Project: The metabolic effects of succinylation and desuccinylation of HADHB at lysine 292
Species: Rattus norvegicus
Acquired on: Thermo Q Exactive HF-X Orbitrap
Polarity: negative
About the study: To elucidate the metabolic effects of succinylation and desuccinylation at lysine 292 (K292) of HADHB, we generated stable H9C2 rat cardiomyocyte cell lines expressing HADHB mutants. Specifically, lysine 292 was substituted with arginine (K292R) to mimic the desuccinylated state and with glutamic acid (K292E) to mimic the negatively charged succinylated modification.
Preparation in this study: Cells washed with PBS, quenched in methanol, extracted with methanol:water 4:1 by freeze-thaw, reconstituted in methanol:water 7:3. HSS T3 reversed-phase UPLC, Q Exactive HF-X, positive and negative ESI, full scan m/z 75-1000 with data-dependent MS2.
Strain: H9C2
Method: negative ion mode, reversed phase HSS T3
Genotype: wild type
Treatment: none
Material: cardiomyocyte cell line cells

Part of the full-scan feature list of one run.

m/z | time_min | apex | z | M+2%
206.1172 | 5.58 | 1.0e6 | - | -
210.9301 | 5.58 | 8.9e5 | - | -
330.1337 | 5.58 | 6.8e5 | - | -
271.1541 | 5.58 | 6.5e5 | - | -
323.1480 | 5.58 | 5.6e5 | - | -
179.0700 | 5.60 | 2.2e6 | - | -
315.0572 | 5.60 | 2.0e6 | - | -
299.0439 | 5.60 | 1.3e6 | - | -
600.3258 | 5.60 | 8.1e5 | - | -
205.0865 | 5.60 | 6.8e5 | - | -
273.1271 | 5.61 | 7.2e5 | - | -
112.9982 | 5.61 | 6.7e5 | - | -
209.1078 | 5.61 | 6.3e5 | - | -
271.1911 | 5.61 | 5.2e5 | - | -
215.1644 | 5.62 | 3.6e6 | 1 | -
197.0601 | 5.62 | 2.6e6 | - | -
231.1599 | 5.62 | 8.2e5 | - | -
293.1397 | 5.62 | 6.1e5 | - | -
435.2498 | 5.62 | 5.3e5 | - | -
237.1128 | 5.63 | 4.1e6 | - | -
287.2223 | 5.63 | 1.6e6 | - | -
129.0374 | 5.63 | 7.2e5 | - | -
327.1805 | 5.63 | 5.7e5 | - | -
125.0961 | 5.65 | 2.0e6 | - | -
299.0252 | 5.65 | 1.8e6 | 1 | -
221.1177 | 5.65 | 1.3e6 | - | -
231.1030 | 5.65 | 1.3e6 | - | -
520.2161 | 5.65 | 6.4e5 | - | -
237.1484 | 5.66 | 5.7e6 | 1 | -
373.0440 | 5.66 | 1.7e6 | 1 | -
251.1126 | 5.66 | 1.2e6 | - | -
236.1407 | 5.66 | 1.1e6 | - | -
214.0860 | 5.66 | 9.6e5 | - | -
235.0966 | 5.66 | 7.7e5 | - | -
297.1323 | 5.66 | 6.8e5 | - | -
171.9459 | 5.66 | 6.0e5 | - | -
314.1613 | 5.67 | 2.6e6 | 1 | -
191.0710 | 5.67 | 9.2e5 | - | -
427.0299 | 5.67 | 6.4e5 | - | -
514.2557 | 5.67 | 6.0e5 | - | -
526.2225 | 5.67 | 5.9e5 | - | -
799.5364 | 5.67 | 5.3e5 | - | -
89.0427 | 5.67 | 5.3e5 | - | -
234.9756 | 5.69 | 4.5e6 | - | -
185.1542 | 5.69 | 2.3e6 | - | -
269.1389 | 5.69 | 1.6e6 | - | -
600.3181 | 5.69 | 7.9e5 | - | -
194.0454 | 5.69 | 7.0e5 | - | -
116.9371 | 5.69 | 6.9e5 | - | -
115.0582 | 5.69 | 6.5e5 | - | -
186.1209 | 5.69 | 5.4e5 | - | -
197.9094 | 5.69 | 5.1e5 | - | -
498.2886 | 5.70 | 6.2e6 | 1 | -
187.1335 | 5.70 | 4.0e6 | 1 | -
232.1345 | 5.70 | 1.9e6 | - | -
167.1066 | 5.70 | 1.1e6 | - | -
98.0237 | 5.70 | 7.6e5 | - | -
275.2226 | 5.70 | 5.1e5 | - | -
281.1392 | 5.71 | 1.7e6 | - | -
311.1851 | 5.71 | 1.2e6 | - | -
283.1546 | 5.71 | 8.3e5 | - | -
351.2177 | 5.71 | 7.6e5 | - | -
305.0304 | 5.71 | 6.3e5 | - | -
315.0569 | 5.72 | 7.3e6 | 1 | 16
211.0352 | 5.72 | 6.9e6 | 1 | -
166.0503 | 5.72 | 6.2e6 | 1 | -
351.0341 | 5.72 | 5.0e6 | 1 | 48
401.3011 | 5.72 | 1.4e6 | - | -
445.1889 | 5.72 | 8.0e5 | - | -
97.0284 | 5.72 | 5.8e5 | - | -
309.1334 | 5.73 | 6.4e6 | 1 | -
177.0916 | 5.73 | 4.2e6 | - | -
87.0439 | 5.73 | 3.6e6 | - | -
180.1021 | 5.73 | 3.3e6 | - | -
207.1385 | 5.73 | 1.7e6 | - | -
146.0363 | 5.73 | 8.9e5 | - | -
219.1044 | 5.73 | 6.0e5 | - | -
301.1200 | 5.75 | 2.2e6 | 1 | -
235.1334 | 5.75 | 1.4e6 | - | -
213.1853 | 5.75 | 5.3e5 | - | -
315.1798 | 5.76 | 3.8e6 | 1 | -
153.0910 | 5.76 | 3.6e6 | - | -
269.1209 | 5.76 | 2.0e6 | - | -
594.3391 | 5.76 | 1.5e6 | - | -
259.1375 | 5.76 | 1.2e6 | - | -
285.1704 | 5.76 | 7.9e5 | - | -
501.2804 | 5.76 | 7.3e5 | - | -
123.0078 | 5.76 | 5.4e5 | - | -
155.0009 | 5.77 | 2.1e6 | - | -
201.9563 | 5.77 | 1.6e6 | - | -
304.2119 | 5.77 | 1.2e6 | - | -
286.2013 | 5.77 | 1.1e6 | - | -
84.0081 | 5.77 | 9.2e5 | - | -
175.0756 | 5.77 | 7.6e5 | - | -
377.2325 | 5.77 | 5.8e5 | - | -
153.1276 | 5.79 | 6.0e6 | - | -
193.0859 | 5.79 | 4.9e6 | 1 | -
227.1284 | 5.79 | 3.8e6 | 1 | -
179.1071 | 5.79 | 1.7e6 | - | -
209.1071 | 5.79 | 1.3e6 | - | -
281.0843 | 5.79 | 1.2e6 | - | -
189.1124 | 5.79 | 9.2e5 | - | -
183.1383 | 5.79 | 8.6e5 | - | -
759.5623 | 5.79 | 8.2e5 | - | -
115.9195 | 5.79 | 7.1e5 | - | -
583.3790 | 5.79 | 5.9e5 | - | -
554.3471 | 5.80 | 9.7e5 | - | -
820.5981 | 5.80 | 9.5e5 | - | -
492.2710 | 5.80 | 9.1e5 | - | -
118.9314 | 5.80 | 9.0e5 | - | -
465.3145 | 5.80 | 8.9e5 | - | -
238.1438 | 5.80 | 6.3e5 | - | -
212.9270 | 5.80 | 6.3e5 | - | -
249.1498 | 5.80 | 6.1e5 | - | -
466.3274 | 5.80 | 5.7e5 | - | -
229.1805 | 5.80 | 5.6e5 | - | -
163.0393 | 5.81 | 1.6e6 | - | -
225.1485 | 5.81 | 1.4e6 | - | -
195.0651 | 5.81 | 1.0e6 | - | -
201.1487 | 5.81 | 9.6e5 | - | -
804.5727 | 5.81 | 8.9e5 | 1 | -
496.2685 | 5.81 | 8.6e5 | - | -
201.0244 | 5.81 | 7.2e5 | - | -
286.2384 | 5.81 | 6.7e5 | - | -
285.2709 | 5.81 | 5.4e5 | - | -
132.8992 | 5.81 | 5.3e5 | - | -
227.1642 | 5.81 | 5.1e5 | - | -
516.2708 | 5.82 | 1.5e6 | - | -
329.2327 | 5.82 | 1.4e6 | - | -
248.0800 | 5.82 | 9.8e5 | - | -
857.5189 | 5.82 | 7.6e5 | - | -
716.5251 | 5.82 | 6.0e5 | - | -
453.2803 | 5.84 | 7.9e5 | - | -
165.0910 | 5.84 | 7.5e5 | - | -
207.1023 | 5.85 | 2.8e6 | - | -
468.2723 | 5.85 | 2.7e6 | - | -
239.1282 | 5.85 | 2.4e6 | - | -
297.2424 | 5.85 | 9.1e5 | - | -
776.5623 | 5.85 | 7.1e5 | - | -
197.1538 | 5.86 | 5.4e6 | - | -
195.1381 | 5.86 | 2.2e6 | - | -
255.1598 | 5.86 | 1.0e6 | - | -
570.3424 | 5.87 | 5.0e6 | - | -
818.5847 | 5.87 | 4.6e6 | - | -
687.5470 | 5.87 | 1.2e6 | - | -
159.9384 | 5.87 | 9.3e5 | - | -
285.2067 | 5.89 | 7.1e6 | - | -
243.0527 | 5.89 | 6.5e6 | - | -
313.0787 | 5.89 | 5.9e6 | - | -
149.0087 | 5.89 | 4.5e6 | - | -
452.2763 | 5.89 | 4.4e6 | - | -
321.0619 | 5.89 | 3.1e6 | - | -
242.0392 | 5.89 | 2.3e6 | - | -
225.0057 | 5.89 | 2.2e6 | - | -
817.5776 | 5.89 | 2.0e6 | - | -
177.0373 | 5.89 | 1.9e6 | - | -
127.0388 | 5.89 | 1.7e6 | - | -
764.5410 | 5.89 | 1.6e6 | - | -
342.2468 | 5.89 | 1.3e6 | - | -
217.0863 | 5.90 | 5.5e6 | - | -
165.0397 | 5.90 | 4.6e6 | - | -
227.0222 | 5.90 | 3.8e6 | - | -
276.0361 | 5.90 | 3.7e6 | - | -
237.0582 | 5.90 | 3.6e6 | - | -
240.0304 | 5.90 | 3.3e6 | - | -
582.3746 | 5.90 | 2.9e6 | - | -
844.6073 | 5.90 | 2.6e6 | 1 | -
327.2163 | 5.90 | 1.6e6 | - | -
751.5473 | 5.90 | 1.3e6 | - | -
317.0462 | 5.90 | 1.2e6 | - | -
474.6880 | 5.90 | 1.1e6 | - | -
790.5588 | 5.91 | 4.5e6 | 1 | -
763.5920 | 5.91 | 3.2e6 | - | -
842.5935 | 5.91 | 1.5e6 | - | -
789.6066 | 5.91 | 1.5e6 | - | -
846.6245 | 5.91 | 1.2e6 | - | -
816.5759 | 5.92 | 2.8e6 | - | -
792.5717 | 5.92 | 2.7e6 | - | -
749.5271 | 5.92 | 2.4e6 | - | -
94.9797 | 5.92 | 1.2e6 | - | -
742.5387 | 5.92 | 9.4e5 | - | -
219.1022 | 5.94 | 4.8e6 | - | -
149.0597 | 5.94 | 1.5e6 | - | -
177.0913 | 5.95 | 2.2e6 | - | -
114.9331 | 5.96 | 5.5e6 | - | -
665.4590 | 5.96 | 3.1e6 | - | -
516.2709 | 5.96 | 2.5e6 | - | -
470.2664 | 5.96 | 2.0e6 | - | -
496.2679 | 5.96 | 1.9e6 | - | -
392.1199 | 5.96 | 1.5e6 | - | -
215.1289 | 5.96 | 1.3e6 | - | -
269.2485 | 5.96 | 1.0e6 | - | -
511.2278 | 5.97 | 5.7e6 | - | -
118.9258 | 5.97 | 3.8e6 | - | -
529.2420 | 5.97 | 3.8e6 | 1 | -
99.9247 | 5.97 | 3.5e6 | - | -
501.3356 | 5.97 | 3.3e6 | - | -
103.0760 | 5.97 | 3.3e6 | - | -
187.1333 | 5.97 | 3.0e6 | - | -
311.1859 | 5.97 | 2.2e6 | - | -
502.3397 | 5.97 | 2.0e6 | - | -
308.0987 | 5.97 | 1.9e6 | - | -
191.0187 | 5.97 | 1.6e6 | - | -
111.8192 | 5.97 | 1.3e6 | - | -
91.5165 | 5.99 | 5.7e6 | - | -
102.8293 | 5.99 | 5.3e6 | - | -
407.2790 | 5.99 | 4.7e6 | - | -
91.6280 | 5.99 | 4.1e6 | - | -
91.7359 | 5.99 | 4.0e6 | - | -
205.9015 | 5.99 | 3.9e6 | - | -
223.1330 | 5.99 | 3.9e6 | - | -
206.1528 | 5.99 | 2.7e6 | - | -
408.2831 | 5.99 | 2.3e6 | - | -
103.0800 | 5.99 | 2.0e6 | - | -
446.2752 | 5.99 | 1.9e6 | - | -
206.1644 | 5.99 | 1.9e6 | - | -
131.0339 | 5.99 | 1.8e6 | - | -
350.1084 | 5.99 | 1.6e6 | - | -
96.9652 | 5.99 | 1.5e6 | - | -
112.9362 | 5.99 | 1.4e6 | - | -
469.2619 | 6.00 | 3.2e6 | - | -
507.2913 | 6.00 | 2.7e6 | - | -
192.1021 | 6.00 | 2.1e6 | - | -
249.1132 | 6.01 | 3.9e6 | - | -
283.1100 | 6.01 | 2.6e6 | - | -
229.1805 | 6.01 | 2.3e6 | - | -
133.0647 | 6.01 | 2.0e6 | - | -
156.9899 | 6.01 | 1.6e6 | - | -
146.0363 | 6.02 | 4.9e6 | - | -
229.2138 | 6.02 | 1.4e6 | - | -
556.4197 | 6.04 | 7.1e6 | 1 | -
493.3089 | 6.04 | 6.5e6 | - | -
204.1318 | 6.04 | 6.3e6 | - | -
239.0473 | 6.04 | 2.7e6 | - | -
105.0182 | 6.04 | 2.0e6 | - | -
342.2463 | 6.04 | 1.3e6 | - | -
78.9580 | 6.05 | 6.4e6 | - | -
377.0124 | 6.05 | 6.3e6 | - | -
155.0257 | 6.05 | 4.8e6 | - | -
265.1651 | 6.05 | 3.2e6 | - | -
153.8676 | 6.05 | 2.9e6 | - | -
239.1643 | 6.05 | 2.8e6 | - | -
311.2113 | 6.05 | 1.8e6 | - | -
234.9756 | 6.05 | 1.6e6 | - | -
99.0077 | 6.05 | 1.4e6 | - | -
151.0612 | 6.05 | 1.1e6 | - | -
227.1289 | 6.05 | 1.1e6 | - | -
99.0439 | 6.05 | 8.7e5 | - | -
621.3010 | 6.06 | 2.5e6 | - | -
276.1589 | 6.06 | 2.4e6 | - | -
155.8646 | 6.06 | 1.8e6 | - | -
149.0089 | 6.06 | 1.8e6 | - | -
287.2217 | 6.06 | 1.6e6 | - | -
255.1598 | 6.06 | 1.4e6 | - | -
315.1799 | 6.06 | 8.8e5 | - | -
549.1024 | 6.07 | 5.1e6 | - | -
265.1443 | 6.07 | 2.1e6 | - | -
142.0193 | 6.07 | 1.2e6 | - | -
197.8076 | 6.07 | 1.1e6 | - | -
286.2098 | 6.07 | 8.3e5 | - | -
647.3102 | 6.09 | 1.2e6 | - | -
422.2304 | 6.09 | 8.3e5 | - | -
213.1491 | 6.10 | 6.2e6 | - | -
194.1180 | 6.10 | 5.1e6 | - | -
229.1434 | 6.10 | 2.8e6 | - | -
351.2174 | 6.10 | 2.3e6 | - | -
207.1023 | 6.10 | 1.8e6 | - | -
445.1868 | 6.10 | 1.6e6 | - | -
378.0126 | 6.10 | 1.5e6 | - | -
505.2067 | 6.10 | 1.4e6 | - | -
474.6881 | 6.10 | 1.0e6 | - | -
163.0392 | 6.10 | 7.2e5 | - | -
295.1545 | 6.10 | 7.2e5 | - | -
117.0180 | 6.11 | 3.9e6 | - | -
309.1704 | 6.11 | 2.4e6 | - | -
269.1208 | 6.11 | 2.1e6 | - | -
155.0703 | 6.11 | 1.4e6 | - | -
481.1648 | 6.11 | 1.2e6 | - | -
104.0342 | 6.11 | 6.1e5 | - | -
102.0550 | 6.11 | 5.5e5 | - | -
201.1484 | 6.12 | 2.4e6 | - | -
540.2728 | 6.12 | 1.9e6 | - | -
225.0616 | 6.12 | 9.7e5 | - | -
122.0316 | 6.12 | 7.7e5 | - | -
764.6100 | 6.12 | 7.5e5 | - | -
236.9703 | 6.12 | 7.4e5 | - | -
172.1417 | 6.12 | 6.7e5 | - | -
329.2324 | 6.14 | 1.0e6 | - | -
447.1323 | 6.14 | 9.4e5 | - | -
331.1218 | 6.14 | 9.1e5 | - | -
572.2929 | 6.14 | 8.1e5 | - | -
461.6810 | 6.14 | 7.5e5 | - | -
127.0389 | 6.14 | 7.4e5 | - | -
479.2950 | 6.14 | 7.4e5 | - | -
129.0375 | 6.14 | 7.2e5 | - | -
132.9453 | 6.14 | 7.1e5 | - | -
221.1534 | 6.15 | 5.3e6 | - | -
763.5922 | 6.15 | 4.4e6 | - | -
220.1468 | 6.15 | 3.4e6 | - | -
600.3180 | 6.15 | 1.7e6 | - | -
329.1522 | 6.15 | 1.7e6 | - | -
242.1757 | 6.15 | 1.2e6 | - | -
117.0546 | 6.15 | 1.0e6 | - | -
635.2812 | 6.15 | 8.8e5 | - | -
88.0029 | 6.15 | 8.3e5 | - | -
281.1757 | 6.15 | 6.9e5 | - | -
283.1907 | 6.16 | 2.5e6 | - | -
546.2816 | 6.16 | 1.1e6 | - | -
543.2921 | 6.16 | 6.9e5 | - | -
585.3048 | 6.16 | 6.8e5 | - | -
787.5974 | 6.16 | 6.5e5 | - | -
127.0752 | 6.16 | 5.9e5 | - | -
130.0579 | 6.16 | 5.6e5 | - | -
450.2609 | 6.17 | 1.6e6 | - | -
285.1159 | 6.17 | 1.2e6 | - | -
542.2875 | 6.17 | 1.2e6 | - | -
739.5393 | 6.17 | 9.1e5 | - | -
331.1431 | 6.17 | 8.0e5 | - | -
594.3390 | 6.17 | 5.6e5 | - | -
764.5372 | 6.19 | 4.1e6 | - | -
400.2289 | 6.19 | 2.1e6 | - | -
207.1386 | 6.19 | 1.0e6 | - | -
738.5364 | 6.19 | 9.1e5 | - | -
353.2333 | 6.19 | 8.3e5 | - | -
834.5256 | 6.19 | 7.9e5 | - | -
94.9239 | 6.19 | 7.9e5 | - | -
152.0340 | 6.19 | 7.8e5 | - | -
172.1053 | 6.19 | 7.5e5 | - | -
298.1656 | 6.20 | 5.9e6 | 1 | -
251.1642 | 6.20 | 4.6e6 | 1 | -
191.1064 | 6.20 | 3.1e6 | - | -
176.1442 | 6.20 | 2.3e6 | - | -
225.0507 | 6.20 | 1.3e6 | - | -
688.5457 | 6.20 | 1.1e6 | - | -
98.0237 | 6.20 | 6.3e5 | - | -
548.3016 | 6.21 | 1.6e6 | - | -
571.2874 | 6.21 | 1.4e6 | - | -
269.1756 | 6.21 | 1.2e6 | - | -
311.1857 | 6.21 | 6.9e5 | - | -
144.0658 | 6.21 | 6.3e5 | - | -
309.2054 | 6.21 | 6.2e5 | - | -
430.1958 | 6.21 | 5.3e5 | - | -
473.2196 | 6.22 | 3.9e6 | 1 | -
840.5765 | 6.22 | 2.5e6 | - | -
233.1032 | 6.22 | 2.5e6 | - | -
219.1389 | 6.22 | 1.9e6 | - | -
759.5623 | 6.22 | 1.6e6 | - | -
293.1238 | 6.22 | 1.5e6 | - | -
805.5763 | 6.22 | 1.4e6 | - | -
155.0008 | 6.22 | 1.3e6 | - | -
351.1829 | 6.22 | 1.1e6 | - | -
436.2838 | 6.22 | 6.7e5 | - | -
111.0076 | 6.22 | 6.3e5 | - | -
335.2229 | 6.22 | 6.2e5 | - | -
792.5711 | 6.24 | 5.0e6 | 1 | -
395.2424 | 6.24 | 3.4e6 | - | -
820.6005 | 6.24 | 3.0e6 | - | -
789.6166 | 6.24 | 2.3e6 | - | -
548.2955 | 6.24 | 1.4e6 | - | -
771.5110 | 6.24 | 9.4e5 | - | -
775.5411 | 6.24 | 9.2e5 | - | -
431.2198 | 6.24 | 9.0e5 | - | -
814.5618 | 6.24 | 8.9e5 | - | -
137.0345 | 6.24 | 7.4e5 | - | -
377.2325 | 6.24 | 6.9e5 | - | -
190.9477 | 6.24 | 6.4e5 | - | -
248.0798 | 6.25 | 1.5e6 | - | -
208.0607 | 6.25 | 1.2e6 | - | -
277.0902 | 6.25 | 1.2e6 | - | -
601.3218 | 6.25 | 1.1e6 | - | -
583.3790 | 6.25 | 1.1e6 | - | -
870.6203 | 6.25 | 7.8e5 | - | -
179.0341 | 6.25 | 7.1e5 | - | -
254.1477 | 6.25 | 7.1e5 | - | -
156.0656 | 6.25 | 5.6e5 | - | -
118.9683 | 6.25 | 5.6e5 | - | -
150.0631 | 6.25 | 5.2e5 | - | -
816.5760 | 6.26 | 6.8e6 | - | -
844.6075 | 6.26 | 5.2e6 | - | -
272.1681 | 6.26 | 2.7e6 | 1 | -
842.5937 | 6.26 | 2.6e6 | 1 | -
200.0107 | 6.26 | 2.5e6 | - | -
301.1594 | 6.26 | 2.5e6 | - | -
496.3051 | 6.26 | 2.4e6 | - | -
778.5611 | 6.26 | 2.2e6 | 1 | -
307.1550 | 6.26 | 1.9e6 | - | -
687.5451 | 6.26 | 1.9e6 | - | -
467.0641 | 6.26 | 1.5e6 | - | -
869.6008 | 6.26 | 1.1e6 | - | -
768.5404 | 6.26 | 1.0e6 | - | -
243.0091 | 6.26 | 9.7e5 | - | -
315.1268 | 6.26 | 9.3e5 | - | -
511.3014 | 6.26 | 8.3e5 | - | -
205.1229 | 6.26 | 7.9e5 | - | -
530.2892 | 6.26 | 7.6e5 | - | -
144.9906 | 6.26 | 6.9e5 | - | -
291.1224 | 6.26 | 6.4e5 | - | -
84.6202 | 6.26 | 5.1e5 | - | -
169.1222 | 6.27 | 6.4e6 | 1 | -
765.5403 | 6.27 | 2.0e6 | - | -
